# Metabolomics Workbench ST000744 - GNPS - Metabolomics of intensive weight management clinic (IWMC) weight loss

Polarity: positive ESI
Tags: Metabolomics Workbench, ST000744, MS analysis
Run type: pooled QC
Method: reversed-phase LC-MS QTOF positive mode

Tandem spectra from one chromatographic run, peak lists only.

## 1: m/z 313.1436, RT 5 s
major (above 20% of base peak): 149.0186, 91.0521, 205.0802
moderate (5-20%): 239.0634
minor (below 5%): 296.1870, 121.0250, 271.9345, 59.0608

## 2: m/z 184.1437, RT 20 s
major (above 20% of base peak): 82.9960, 84.0798, 124.0210, 101.0050, 143.0519, 88.1099, 59.0623
moderate (5-20%): 101.1052, 125.1028, 142.0566, 141.0362, 167.0330, 101.0685, 142.0858

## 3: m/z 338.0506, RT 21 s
major (above 20% of base peak): 179.0403, 177.0431, 265.0973, 293.0923, 266.1049, 285.0479, 71.0388
moderate (5-20%): 88.0654, 221.1068, 232.0424, 283.0495, 196.0688, 220.0961, 141.0677

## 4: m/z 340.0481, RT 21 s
major (above 20% of base peak): 179.0391, 177.0426, 181.0365
moderate (5-20%): 71.0376, 287.0453, 88.0644, 285.0480, 73.0347, 232.0417, 234.0390, 340.0448, 90.0610
minor (below 5%): 196.0658, 267.1075

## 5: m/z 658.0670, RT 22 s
major (above 20% of base peak): 622.2147, 112.8949
moderate (5-20%): 630.1549, 114.8924, 270.8295, 526.5372, 306.7400, 268.8320, 290.7635, 517.8517, 304.7453, 493.9708, 254.8504, 276.8952

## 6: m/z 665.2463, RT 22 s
major (above 20% of base peak): 665.2505, 500.8638, 278.8990, 112.8959, 418.8602, 276.9010
moderate (5-20%): 262.9238, 260.9277, 627.2165, 629.2297, 114.8929, 292.8733, 268.8302, 484.8915

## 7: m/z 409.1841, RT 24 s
major (above 20% of base peak): 409.1837, 310.8477
moderate (5-20%): 112.8960, 114.8930, 268.8298, 212.8703, 136.9405
minor (below 5%): 244.9532, 269.0010, 308.8488, 212.9714, 276.9010, 292.8716, 252.8593

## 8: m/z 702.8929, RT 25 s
major (above 20% of base peak): 538.8833, 292.8760, 604.7729, 276.9024, 522.9129, 440.9081, 300.9438, 112.8953, 506.7946, 268.8313, 316.9176, 136.9394, 604.9144, 522.7468

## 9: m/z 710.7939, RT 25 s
major (above 20% of base peak): 710.7938, 612.8375, 292.8767, 546.9565, 530.8178, 514.8666
moderate (5-20%): 284.9730, 300.9465, 316.9212, 464.9511, 448.9780, 432.8390, 448.8114, 136.9388

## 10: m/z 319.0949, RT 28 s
major (above 20% of base peak): 319.0974, 138.9382
moderate (5-20%): 220.9402, 136.9396, 236.9178, 218.9430
minor (below 5%): 274.9082, 94.9297, 160.9012, 176.8721, 221.0240, 122.9243, 112.8995, 234.9139

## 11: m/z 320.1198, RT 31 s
major (above 20% of base peak): 285.1681, 221.1553, 211.1370, 131.0676, 303.1915, 163.1103, 302.1260, 237.0750, 279.0405, 175.1122, 138.9364, 303.1339, 127.0795, 279.1523

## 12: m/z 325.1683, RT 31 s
major (above 20% of base peak): 325.1677
moderate (5-20%): 160.9008, 109.0448, 234.0686
minor (below 5%): 262.1064, 262.0937, 227.0693, 267.0771, 144.9261, 247.0740, 265.1490, 307.2220, 226.9865, 279.1255

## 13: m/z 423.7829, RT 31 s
major (above 20% of base peak): 347.0001, 407.2725, 221.1579, 347.0335, 342.1093, 303.0307, 91.0542
moderate (5-20%): 114.8903

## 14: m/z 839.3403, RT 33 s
major (above 20% of base peak): 453.1658, 425.1351
moderate (5-20%): 839.3378

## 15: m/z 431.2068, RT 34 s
major (above 20% of base peak): 133.0638, 297.1331
moderate (5-20%): 415.2155, 279.1250, 414.1891, 151.0787, 119.0884, 135.0815
minor (below 5%): 332.8819, 129.0541, 333.1104, 147.0684, 234.9176, 136.9401

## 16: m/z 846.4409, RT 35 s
major (above 20% of base peak): 415.2111, 432.2376, 846.4415
moderate (5-20%): 119.0859, 281.1387
minor (below 5%): 135.0806, 397.2021, 295.1178

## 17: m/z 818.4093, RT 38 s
major (above 20% of base peak): 415.2124, 432.2394, 818.4118, 387.1823
moderate (5-20%): 404.2084, 119.0854, 281.1371
minor (below 5%): 135.0796

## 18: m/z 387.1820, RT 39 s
major (above 20% of base peak): 387.1841, 105.0704, 331.1288
moderate (5-20%): 175.0155, 121.0643, 267.1212
minor (below 5%): 275.0694, 281.1013, 119.0499, 147.0638, 93.0713, 231.0781, 129.0532, 369.1710

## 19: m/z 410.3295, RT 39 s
major (above 20% of base peak): 357.2780, 410.3258
moderate (5-20%): 375.2887, 339.2723, 393.3029
minor (below 5%): 195.1290, 321.2603, 243.2137, 161.1327, 215.1765, 175.1485

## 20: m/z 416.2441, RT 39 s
major (above 20% of base peak): 119.0857, 120.0890
moderate (5-20%): 135.0804, 136.0837
minor (below 5%): 282.1417, 281.1373, 107.0862, 133.0648, 91.0550, 398.2032, 296.1223, 117.0701

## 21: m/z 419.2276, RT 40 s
major (above 20% of base peak): 120.0882, 119.0854, 337.1022, 121.0908
moderate (5-20%): 373.3141, 136.0872, 402.2188, 384.2393, 135.0816, 119.0499, 122.1004, 401.2988, 384.2913, 130.0570

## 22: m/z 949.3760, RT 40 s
major (above 20% of base peak): 453.1662, 949.3657, 535.1614
moderate (5-20%): 889.3488, 867.3651, 475.1471
minor (below 5%): 437.1907

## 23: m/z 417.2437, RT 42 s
major (above 20% of base peak): 119.0853, 120.0885
moderate (5-20%): 121.0919, 135.0795, 136.0829
minor (below 5%): 283.1435, 282.1403, 399.2089, 137.0855, 107.0851, 133.0636, 91.0543

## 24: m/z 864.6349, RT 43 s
major (above 20% of base peak): 453.1658, 415.2107, 417.2140
moderate (5-20%): 451.2120, 454.1699, 437.1901, 416.2261, 450.1946, 450.2360, 804.3541, 451.1679, 297.1326, 454.1532, 432.2097

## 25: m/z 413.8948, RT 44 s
major (above 20% of base peak): 119.0857, 263.1277, 397.2003, 133.0649, 280.1256, 279.1235, 134.0681, 261.1097
moderate (5-20%): 135.0828, 111.0462, 264.1350, 281.1336, 397.2875, 199.1087

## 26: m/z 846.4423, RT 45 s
major (above 20% of base peak): 415.2102, 432.2370
moderate (5-20%): 846.4399, 119.0857, 281.1381
minor (below 5%): 135.0803, 397.2003, 295.1174

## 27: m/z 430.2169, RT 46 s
major (above 20% of base peak): 413.1958, 133.0653, 279.1234, 263.1258, 395.1842, 119.0867
moderate (5-20%): 151.0750, 115.0748, 377.3109, 370.1868, 111.0433, 413.3252, 135.0807, 133.0998

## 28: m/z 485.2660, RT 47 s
major (above 20% of base peak): 485.2680, 71.0623
moderate (5-20%): 467.3733, 449.3665
minor (below 5%): 432.3549, 414.3421, 450.3681, 468.3556, 431.3487, 468.3817, 88.1132, 390.3497, 450.3355, 280.2404

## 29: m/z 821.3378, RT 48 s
major (above 20% of base peak): 453.1675
moderate (5-20%): 437.1939, 407.1407, 407.1812
minor (below 5%): 435.1629

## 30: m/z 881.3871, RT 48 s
major (above 20% of base peak): 467.1832, 881.3862, 453.1672
